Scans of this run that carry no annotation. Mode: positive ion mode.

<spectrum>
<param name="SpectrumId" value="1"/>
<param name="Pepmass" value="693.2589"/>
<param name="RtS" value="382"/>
<mass_to_charge>198.098 337.103 338.109 379.150 380.151 661.468 675.472 677.440 690.421 691.332</mass_to_charge>
<RelativeIntensity>126 484 256 1000 397 97 108 108 116 94</RelativeIntensity>
</spectrum>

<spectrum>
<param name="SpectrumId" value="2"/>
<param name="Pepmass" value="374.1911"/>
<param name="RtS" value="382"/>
<mass_to_charge>91.053 105.034 119.046 163.074 164.078 173.138 177.090 178.093 333.661 351.731</mass_to_charge>
<RelativeIntensity>114 314 347 665 111 87 1000 186 84 75</RelativeIntensity>
</spectrum>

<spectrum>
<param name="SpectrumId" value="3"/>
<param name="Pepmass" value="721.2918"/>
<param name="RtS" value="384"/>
<mass_to_charge>149.090 247.197 365.134 366.137 379.150 380.153 668.430 685.400 705.475 719.454</mass_to_charge>
<RelativeIntensity>89 106 844 192 1000 169 93 99 119 96</RelativeIntensity>
</spectrum>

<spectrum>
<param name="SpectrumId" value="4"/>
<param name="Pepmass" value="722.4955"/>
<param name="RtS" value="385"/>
<mass_to_charge>125.000 184.072 190.920 301.145 365.133 366.136 379.149 380.156 705.474 720.455</mass_to_charge>
<RelativeIntensity>185 248 81 78 543 176 1000 191 140 81</RelativeIntensity>
</spectrum>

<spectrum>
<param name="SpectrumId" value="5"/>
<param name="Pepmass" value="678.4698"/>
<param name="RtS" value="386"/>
<mass_to_charge>185.073 254.129 337.104 338.108 365.134 366.141 367.139 401.308 661.445 678.479</mass_to_charge>
<RelativeIntensity>96 64 722 210 1000 308 71 75 132 239</RelativeIntensity>
</spectrum>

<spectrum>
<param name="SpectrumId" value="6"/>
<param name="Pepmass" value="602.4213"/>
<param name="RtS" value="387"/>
<mass_to_charge>233.076 261.108 365.132 381.094 440.372 479.169 480.177 584.422 600.371 602.426</mass_to_charge>
<RelativeIntensity>1000 204 761 700 309 274 178 278 183 878</RelativeIntensity>
</spectrum>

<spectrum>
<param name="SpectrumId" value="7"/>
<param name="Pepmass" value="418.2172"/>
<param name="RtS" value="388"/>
<mass_to_charge>105.032 106.037 141.114 163.075 164.078 172.114 221.111 241.202 272.158 313.193</mass_to_charge>
<RelativeIntensity>460 129 56 1000 133 54 65 54 89 54</RelativeIntensity>
</spectrum>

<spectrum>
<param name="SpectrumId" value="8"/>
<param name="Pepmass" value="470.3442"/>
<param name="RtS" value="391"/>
<mass_to_charge>370.734 373.212 389.268 461.835 462.338 462.842 464.315 464.813 468.295 470.350</mass_to_charge>
<RelativeIntensity>139 205 135 743 284 175 501 211 191 1000</RelativeIntensity>
</spectrum>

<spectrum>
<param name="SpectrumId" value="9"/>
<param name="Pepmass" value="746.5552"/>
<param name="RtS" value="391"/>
<mass_to_charge>97.105 125.093 293.200 313.273 483.366 484.373 485.372 729.538 744.545 746.561</mass_to_charge>
<RelativeIntensity>61 82 57 97 722 366 84 177 91 1000</RelativeIntensity>
</spectrum>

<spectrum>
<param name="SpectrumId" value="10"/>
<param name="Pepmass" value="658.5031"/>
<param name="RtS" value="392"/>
<mass_to_charge>133.084 184.075 311.198 405.299 622.419 639.420 640.427 641.481 642.483 658.509</mass_to_charge>
<RelativeIntensity>113 102 113 116 113 124 136 325 184 1000</RelativeIntensity>
</spectrum>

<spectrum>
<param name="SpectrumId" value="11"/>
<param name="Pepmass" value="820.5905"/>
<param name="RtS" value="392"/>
<mass_to_charge>133.084 207.117 221.140 232.109 271.273 419.170 481.316 803.566 818.954 820.596</mass_to_charge>
<RelativeIntensity>144 54 96 52 54 57 54 144 54 1000</RelativeIntensity>
</spectrum>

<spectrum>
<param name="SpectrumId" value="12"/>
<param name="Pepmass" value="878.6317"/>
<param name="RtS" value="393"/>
<mass_to_charge>133.083 177.111 249.152 295.188 307.188 321.057 586.529 861.616 876.543 878.640</mass_to_charge>
<RelativeIntensity>115 83 83 112 83 83 89 134 83 1000</RelativeIntensity>
</spectrum>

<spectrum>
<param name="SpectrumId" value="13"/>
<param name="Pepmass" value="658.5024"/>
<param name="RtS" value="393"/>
<mass_to_charge>142.085 154.081 183.211 337.109 482.385 639.420 640.421 641.480 656.400 658.506</mass_to_charge>
<RelativeIntensity>104 162 112 91 244 91 137 155 94 1000</RelativeIntensity>
</spectrum>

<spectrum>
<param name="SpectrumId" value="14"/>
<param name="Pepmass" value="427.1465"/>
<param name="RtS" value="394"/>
<mass_to_charge>105.035 188.101 193.127 256.213 305.112 306.115 318.184 339.702 407.335 427.151</mass_to_charge>
<RelativeIntensity>116 139 81 90 580 194 72 72 151 1000</RelativeIntensity>
</spectrum>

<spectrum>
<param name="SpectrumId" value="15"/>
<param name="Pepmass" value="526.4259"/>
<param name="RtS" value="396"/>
<mass_to_charge>133.086 177.110 183.206 221.138 265.157 327.203 509.402 510.408 511.404 526.428</mass_to_charge>
<RelativeIntensity>173 125 151 353 165 401 974 323 136 1000</RelativeIntensity>
</spectrum>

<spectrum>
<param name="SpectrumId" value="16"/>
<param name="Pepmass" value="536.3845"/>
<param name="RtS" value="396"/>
<mass_to_charge>133.084 177.108 333.185 334.191 527.873 528.376 530.353 530.852 533.394 536.388</mass_to_charge>
<RelativeIntensity>127 91 82 82 463 239 201 89 89 1000</RelativeIntensity>
</spectrum>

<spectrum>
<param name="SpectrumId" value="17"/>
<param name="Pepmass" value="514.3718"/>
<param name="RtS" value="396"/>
<mass_to_charge>177.113 309.187 414.760 497.351 505.860 506.367 506.871 508.342 508.841 514.375</mass_to_charge>
<RelativeIntensity>79 72 99 64 352 180 104 172 108 1000</RelativeIntensity>
</spectrum>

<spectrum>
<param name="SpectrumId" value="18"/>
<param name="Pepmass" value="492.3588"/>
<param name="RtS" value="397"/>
<mass_to_charge>102.067 392.750 395.221 483.851 484.350 484.848 485.349 486.327 486.826 492.364</mass_to_charge>
<RelativeIntensity>81 105 184 494 410 147 105 240 210 1000</RelativeIntensity>
</spectrum>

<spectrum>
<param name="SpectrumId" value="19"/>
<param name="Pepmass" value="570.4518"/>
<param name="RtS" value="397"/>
<mass_to_charge>133.085 177.112 265.165 271.260 315.291 371.225 509.400 553.430 554.436 570.456</mass_to_charge>
<RelativeIntensity>97 91 60 67 73 258 41 606 169 1000</RelativeIntensity>
</spectrum>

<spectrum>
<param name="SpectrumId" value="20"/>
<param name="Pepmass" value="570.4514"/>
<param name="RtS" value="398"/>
<mass_to_charge>133.085 177.109 221.137 271.260 315.285 327.198 371.227 553.429 554.433 570.457</mass_to_charge>
<RelativeIntensity>156 76 61 52 49 47 224 543 208 1000</RelativeIntensity>
</spectrum>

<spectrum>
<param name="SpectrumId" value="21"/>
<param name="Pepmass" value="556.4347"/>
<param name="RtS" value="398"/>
<mass_to_charge>133.086 163.072 177.108 221.135 371.225 481.329 539.412 540.418 553.434 556.440</mass_to_charge>
<RelativeIntensity>244 186 241 260 218 160 912 251 173 1000</RelativeIntensity>
</spectrum>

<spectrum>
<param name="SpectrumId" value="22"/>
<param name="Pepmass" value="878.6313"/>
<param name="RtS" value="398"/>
<mass_to_charge>133.084 265.160 337.215 410.138 590.895 861.621 862.621 863.623 866.829 878.638</mass_to_charge>
<RelativeIntensity>33 33 29 31 32 39 49 49 31 1000</RelativeIntensity>
</spectrum>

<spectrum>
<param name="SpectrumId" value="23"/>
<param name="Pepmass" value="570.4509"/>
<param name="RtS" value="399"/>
<mass_to_charge>133.085 177.110 221.138 271.259 327.199 371.225 553.431 554.434 555.433 570.458</mass_to_charge>
<RelativeIntensity>153 112 70 83 70 228 717 156 67 1000</RelativeIntensity>
</spectrum>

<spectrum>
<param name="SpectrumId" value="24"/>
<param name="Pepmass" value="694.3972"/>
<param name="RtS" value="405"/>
<mass_to_charge>103.021 147.047 191.074 235.098 239.092 355.280 497.276 498.278 499.281 694.402</mass_to_charge>
<RelativeIntensity>120 144 99 121 146 117 472 134 122 1000</RelativeIntensity>
</spectrum>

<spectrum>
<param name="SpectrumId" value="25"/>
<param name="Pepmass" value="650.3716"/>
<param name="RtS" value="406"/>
<mass_to_charge>147.047 191.073 221.087 235.097 337.103 411.199 453.249 454.253 467.389 650.377</mass_to_charge>
<RelativeIntensity>214 140 107 104 423 99 532 189 101 1000</RelativeIntensity>
</spectrum>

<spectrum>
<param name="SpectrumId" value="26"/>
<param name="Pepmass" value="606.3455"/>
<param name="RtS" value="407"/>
<mass_to_charge>147.046 191.071 221.084 235.097 279.124 367.175 409.224 410.224 411.229 606.351</mass_to_charge>
<RelativeIntensity>302 136 90 90 110 114 1000 239 125 562</RelativeIntensity>
</spectrum>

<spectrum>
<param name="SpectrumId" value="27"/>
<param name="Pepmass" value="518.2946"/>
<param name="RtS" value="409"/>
<mass_to_charge>103.019 105.032 145.066 147.046 177.090 189.090 233.119 321.171 322.173 518.294</mass_to_charge>
<RelativeIntensity>96 117 111 85 426 119 125 1000 160 116</RelativeIntensity>
</spectrum>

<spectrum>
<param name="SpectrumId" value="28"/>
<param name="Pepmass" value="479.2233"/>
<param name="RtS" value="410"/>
<mass_to_charge>133.084 177.110 183.207 277.140 279.143 283.175 451.199 465.377 466.379 479.229</mass_to_charge>
<RelativeIntensity>79 96 108 77 67 570 87 705 79 1000</RelativeIntensity>
</spectrum>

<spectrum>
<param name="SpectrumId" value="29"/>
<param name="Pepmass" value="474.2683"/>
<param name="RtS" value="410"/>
<mass_to_charge>105.034 133.084 145.068 172.112 189.093 191.078 235.102 277.146 278.148 457.379</mass_to_charge>
<RelativeIntensity>117 75 125 97 614 86 114 1000 336 94</RelativeIntensity>
</spectrum>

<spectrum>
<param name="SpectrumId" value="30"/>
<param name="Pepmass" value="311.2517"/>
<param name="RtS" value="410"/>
<mass_to_charge>149.060 231.183 239.193 259.219 275.257 287.158 288.697 298.209 309.118 311.254</mass_to_charge>
<RelativeIntensity>60 51 53 67 51 60 58 56 79 1000</RelativeIntensity>
</spectrum>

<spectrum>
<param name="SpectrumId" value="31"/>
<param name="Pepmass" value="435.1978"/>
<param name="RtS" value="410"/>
<mass_to_charge>133.085 177.112 183.208 221.134 235.115 239.147 299.233 414.377 421.350 435.202</mass_to_charge>
<RelativeIntensity>159 117 96 92 132 1000 76 85 731 644</RelativeIntensity>
</spectrum>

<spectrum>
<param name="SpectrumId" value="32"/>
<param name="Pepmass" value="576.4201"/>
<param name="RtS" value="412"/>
<mass_to_charge>105.069 135.116 337.103 365.132 395.363 413.376 414.382 415.389 557.412 576.415</mass_to_charge>
<RelativeIntensity>109 91 99 103 190 426 131 107 79 1000</RelativeIntensity>
</spectrum>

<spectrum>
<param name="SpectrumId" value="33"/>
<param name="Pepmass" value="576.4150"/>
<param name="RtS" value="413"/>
<mass_to_charge>188.103 235.108 265.139 287.131 337.107 365.132 369.283 393.362 413.374 576.415</mass_to_charge>
<RelativeIntensity>82 98 101 82 203 105 98 82 199 1000</RelativeIntensity>
</spectrum>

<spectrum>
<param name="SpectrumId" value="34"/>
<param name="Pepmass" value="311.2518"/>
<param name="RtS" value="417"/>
<mass_to_charge>116.862 149.056 193.121 211.151 219.862 267.160 275.272 293.268 309.165 311.254</mass_to_charge>
<RelativeIntensity>48 107 65 51 51 56 128 53 116 1000</RelativeIntensity>
</spectrum>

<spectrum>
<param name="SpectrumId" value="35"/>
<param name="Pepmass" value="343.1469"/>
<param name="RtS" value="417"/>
<mass_to_charge>105.032 106.037 163.073 180.089 195.118 271.254 291.273 311.291 334.213 341.269</mass_to_charge>
<RelativeIntensity>552 109 1000 56 53 56 79 61 61 64</RelativeIntensity>
</spectrum>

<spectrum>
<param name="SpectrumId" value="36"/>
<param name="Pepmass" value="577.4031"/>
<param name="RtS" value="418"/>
<mass_to_charge>145.099 337.109 365.136 385.218 397.345 398.347 415.351 575.341 575.409 577.408</mass_to_charge>
<RelativeIntensity>92 121 72 101 1000 275 177 74 532 134</RelativeIntensity>
</spectrum>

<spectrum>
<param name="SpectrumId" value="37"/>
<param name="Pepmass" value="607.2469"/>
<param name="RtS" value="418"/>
<mass_to_charge>105.032 157.097 163.074 164.077 221.112 221.135 337.112 411.399 589.410 604.379</mass_to_charge>
<RelativeIntensity>321 48 1000 90 142 48 58 48 100 109</RelativeIntensity>
</spectrum>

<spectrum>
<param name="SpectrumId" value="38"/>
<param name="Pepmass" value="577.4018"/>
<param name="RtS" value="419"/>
<mass_to_charge>285.169 303.185 365.133 397.345 398.350 399.343 415.358 416.357 495.372 575.412</mass_to_charge>
<RelativeIntensity>102 206 159 1000 327 114 279 102 92 625</RelativeIntensity>
</spectrum>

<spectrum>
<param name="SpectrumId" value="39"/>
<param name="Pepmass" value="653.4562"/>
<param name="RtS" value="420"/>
<mass_to_charge>163.149 177.114 200.031 337.102 338.108 339.100 365.132 403.302 651.434 653.461</mass_to_charge>
<RelativeIntensity>53 53 55 1000 316 77 134 67 117 498</RelativeIntensity>
</spectrum>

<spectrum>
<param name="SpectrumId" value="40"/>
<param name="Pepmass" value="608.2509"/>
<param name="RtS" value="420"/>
<mass_to_charge>105.032 121.100 145.100 163.074 164.079 221.114 267.157 369.128 445.368 606.392</mass_to_charge>
<RelativeIntensity>483 74 62 1000 175 110 54 47 173 46</RelativeIntensity>
</spectrum>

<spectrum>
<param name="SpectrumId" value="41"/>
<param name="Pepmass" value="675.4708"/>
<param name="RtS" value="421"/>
<mass_to_charge>184.073 227.133 337.102 338.108 343.152 365.134 366.139 447.281 666.961 675.473</mass_to_charge>
<RelativeIntensity>106 106 467 115 98 1000 135 81 113 147</RelativeIntensity>
</spectrum>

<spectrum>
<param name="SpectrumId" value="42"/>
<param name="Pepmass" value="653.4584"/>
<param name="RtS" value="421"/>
<mass_to_charge>133.087 145.097 242.262 337.104 338.108 339.111 365.131 485.259 651.428 653.457</mass_to_charge>
<RelativeIntensity>62 44 50 1000 358 89 87 52 99 136</RelativeIntensity>
</spectrum>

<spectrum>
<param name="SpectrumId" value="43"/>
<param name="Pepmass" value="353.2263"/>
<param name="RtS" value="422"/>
<mass_to_charge>151.098 177.005 202.165 267.241 296.300 331.299 332.301 333.296 335.291 351.282</mass_to_charge>
<RelativeIntensity>1000 367 383 367 383 533 500 433 617 583</RelativeIntensity>
</spectrum>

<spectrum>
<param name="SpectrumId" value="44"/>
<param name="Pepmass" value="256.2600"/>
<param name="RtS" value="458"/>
<mass_to_charge>103.075 117.090 125.096 131.106 135.114 137.133 145.122 159.137 173.152 187.169</mass_to_charge>
<RelativeIntensity>1000 691 508 649 492 440 597 408 450 408</RelativeIntensity>
</spectrum>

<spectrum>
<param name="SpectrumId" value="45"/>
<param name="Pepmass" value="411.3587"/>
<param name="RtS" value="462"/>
<mass_to_charge>119.091 145.121 159.119 165.090 173.095 187.148 221.238 393.311 409.265 411.361</mass_to_charge>
<RelativeIntensity>73 47 44 49 77 44 49 71 82 1000</RelativeIntensity>
</spectrum>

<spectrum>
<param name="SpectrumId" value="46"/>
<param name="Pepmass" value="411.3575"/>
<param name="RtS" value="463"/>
<mass_to_charge>110.109 151.143 157.100 161.096 199.003 201.140 309.220 360.298 409.253 411.360</mass_to_charge>
<RelativeIntensity>67 70 124 67 67 67 73 70 73 1000</RelativeIntensity>
</spectrum>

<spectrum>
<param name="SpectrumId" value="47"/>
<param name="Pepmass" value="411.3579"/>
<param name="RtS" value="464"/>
<mass_to_charge>107.057 119.075 129.072 141.066 144.095 163.073 366.118 394.360 409.348 411.361</mass_to_charge>
<RelativeIntensity>42 37 78 38 37 39 39 48 44 1000</RelativeIntensity>
</spectrum>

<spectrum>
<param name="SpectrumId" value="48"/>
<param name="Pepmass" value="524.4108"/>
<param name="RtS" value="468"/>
<mass_to_charge>113.131 123.041 221.138 325.163 479.393 489.367 521.214 521.348 522.348 524.411</mass_to_charge>
<RelativeIntensity>159 166 255 166 261 217 185 815 1000 306</RelativeIntensity>
</spectrum>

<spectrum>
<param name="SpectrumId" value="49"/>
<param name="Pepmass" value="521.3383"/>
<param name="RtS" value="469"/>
<mass_to_charge>125.097 227.126 228.132 239.238 245.138 246.141 313.273 483.366 484.369 521.343</mass_to_charge>
<RelativeIntensity>81 307 121 82 238 96 284 575 347 1000</RelativeIntensity>
</spectrum>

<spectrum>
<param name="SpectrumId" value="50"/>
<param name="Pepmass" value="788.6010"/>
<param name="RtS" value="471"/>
<mass_to_charge>251.168 309.276 328.315 365.130 377.305 608.499 771.570 772.571 785.537 788.604</mass_to_charge>
<RelativeIntensity>104 118 125 232 104 96 193 121 125 1000</RelativeIntensity>
</spectrum>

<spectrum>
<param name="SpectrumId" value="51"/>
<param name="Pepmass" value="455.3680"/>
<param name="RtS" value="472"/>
<mass_to_charge>95.086 107.047 125.094 141.163 143.106 144.083 199.133 210.112 239.236 455.371</mass_to_charge>
<RelativeIntensity>31 31 47 32 51 41 120 32 69 1000</RelativeIntensity>
</spectrum>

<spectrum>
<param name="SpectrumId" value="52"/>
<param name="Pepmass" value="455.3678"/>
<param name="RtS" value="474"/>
<mass_to_charge>97.099 107.082 241.189 293.289 313.273 421.342 439.349 452.360 453.365 455.369</mass_to_charge>
<RelativeIntensity>100 159 100 96 152 93 126 122 100 1000</RelativeIntensity>
</spectrum>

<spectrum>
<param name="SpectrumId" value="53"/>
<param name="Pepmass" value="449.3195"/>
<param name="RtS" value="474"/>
<mass_to_charge>118.073 154.096 154.118 284.838 402.336 408.308 413.345 429.328 434.364 449.321</mass_to_charge>
<RelativeIntensity>47 53 43 49 47 45 51 60 72 1000</RelativeIntensity>
</spectrum>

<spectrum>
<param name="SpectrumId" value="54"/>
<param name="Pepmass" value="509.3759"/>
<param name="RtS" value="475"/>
<mass_to_charge>119.095 125.095 189.111 227.128 229.015 267.260 313.271 358.286 507.356 509.382</mass_to_charge>
<RelativeIntensity>64 69 78 158 66 66 86 69 94 1000</RelativeIntensity>
</spectrum>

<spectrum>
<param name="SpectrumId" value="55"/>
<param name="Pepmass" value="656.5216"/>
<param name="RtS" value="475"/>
<mass_to_charge>141.114 177.111 309.189 327.210 623.443 639.504 640.502 653.440 654.444 656.531</mass_to_charge>
<RelativeIntensity>142 108 101 104 97 302 149 142 128 1000</RelativeIntensity>
</spectrum>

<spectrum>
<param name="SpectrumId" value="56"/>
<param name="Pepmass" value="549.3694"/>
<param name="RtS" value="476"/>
<mass_to_charge>126.101 223.052 227.132 313.151 337.099 391.217 536.999 538.494 547.356 549.372</mass_to_charge>
<RelativeIntensity>61 57 54 54 99 69 54 61 182 1000</RelativeIntensity>
</spectrum>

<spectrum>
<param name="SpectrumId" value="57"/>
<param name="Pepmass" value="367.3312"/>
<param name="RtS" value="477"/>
<mass_to_charge>129.069 131.086 133.099 145.099 159.116 261.257 273.256 285.254 365.133 367.333</mass_to_charge>
<RelativeIntensity>35 60 34 40 82 35 40 43 1000 463</RelativeIntensity>
</spectrum>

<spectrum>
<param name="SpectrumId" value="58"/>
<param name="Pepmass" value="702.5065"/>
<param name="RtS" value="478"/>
<mass_to_charge>138.092 156.099 158.080 337.102 365.132 522.446 540.459 541.466 542.436 702.511</mass_to_charge>
<RelativeIntensity>110 184 81 85 299 102 1000 318 220 337</RelativeIntensity>
</spectrum>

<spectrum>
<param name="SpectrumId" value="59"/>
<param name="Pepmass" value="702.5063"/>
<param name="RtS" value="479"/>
<mass_to_charge>163.076 343.165 365.133 522.452 540.459 541.464 542.468 699.451 700.451 702.513</mass_to_charge>
<RelativeIntensity>120 123 447 130 1000 313 134 123 106 334</RelativeIntensity>
</spectrum>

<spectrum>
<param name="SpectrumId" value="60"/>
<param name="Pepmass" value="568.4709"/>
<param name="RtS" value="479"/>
<mass_to_charge>133.086 177.112 215.136 269.283 313.311 314.308 327.200 551.449 552.458 568.476</mass_to_charge>
<RelativeIntensity>177 115 125 144 121 111 213 774 338 1000</RelativeIntensity>
</spectrum>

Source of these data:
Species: Homo sapiens
Mass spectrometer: maXis
Material: skin swab
Project: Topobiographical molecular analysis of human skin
